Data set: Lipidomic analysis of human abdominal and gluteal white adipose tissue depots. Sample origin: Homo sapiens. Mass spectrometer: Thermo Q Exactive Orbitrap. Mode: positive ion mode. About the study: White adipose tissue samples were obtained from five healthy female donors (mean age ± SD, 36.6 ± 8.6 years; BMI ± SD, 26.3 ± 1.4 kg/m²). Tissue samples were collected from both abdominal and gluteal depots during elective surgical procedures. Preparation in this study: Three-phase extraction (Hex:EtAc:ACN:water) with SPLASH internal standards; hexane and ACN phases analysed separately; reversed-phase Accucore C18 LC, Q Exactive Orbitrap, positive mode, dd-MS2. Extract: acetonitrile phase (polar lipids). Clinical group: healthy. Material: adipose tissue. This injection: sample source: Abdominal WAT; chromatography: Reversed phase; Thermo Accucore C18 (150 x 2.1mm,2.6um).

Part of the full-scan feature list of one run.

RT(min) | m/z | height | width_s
34.05 | 253.1651 | 1.5e4 | 22
34.09 | 462.3314 | 2.1e4 | 60
34.09 | 340.2604 | 1.9e4 | 79
34.09 | 593.5448 | 1.9e4 | 22
34.09 | 329.2805 | 1.9e4 | 57
34.09 | 337.2363 | 1.9e4 | 44
34.09 | 374.2547 | 1.8e4 | 38
34.09 | 447.7845 | 1.7e4 | 19
34.14 | 508.7992 | 2.2e4 | 68
34.14 | 384.2966 | 1.9e4 | 22
34.18 | 284.2228 | 2.4e4 | 57
34.18 | 637.9063 | 2.2e4 | 30
34.18 | 474.3438 | 1.9e4 | 65
34.18 | 644.9083 | 1.8e4 | 22
34.18 | 460.3285 | 1.8e4 | 30
34.18 | 371.2803 | 1.8e4 | 46
34.23 | 496.8238 | 2.2e4 | 76
34.27 | 645.7905 | 1.9e4 | 41
34.27 | 419.8835 | 1.7e4 | 19
34.32 | 391.9200 | 2.4e4 | 55
34.32 | 696.4400 | 1.9e4 | 27
34.37 | 752.8021 | 1.8e4 | 25
34.37 | 388.2701 | 1.7e4 | 16
34.37 | 380.2549 | 1.7e4 | 16
34.45 | 515.8336 | 2.2e4 | 38
34.50 | 423.2763 | 1.7e4 | 30
34.50 | 570.4587 | 1.6e4 | 14
34.55 | 500.3959 | 1.7e4 | 16
34.59 | 618.7719 | 1.7e4 | 19
34.63 | 432.2391 | 1.9e4 | 32
34.68 | 400.2550 | 1.9e4 | 19
34.68 | 325.2212 | 1.6e4 | 41
34.68 | 361.1995 | 1.6e4 | 24
34.77 | 300.1813 | 2.0e4 | 32
34.77 | 444.3331 | 1.8e4 | 35
34.77 | 391.9200 | 1.7e4 | 16
34.81 | 642.5320 | 1.7e4 | 21
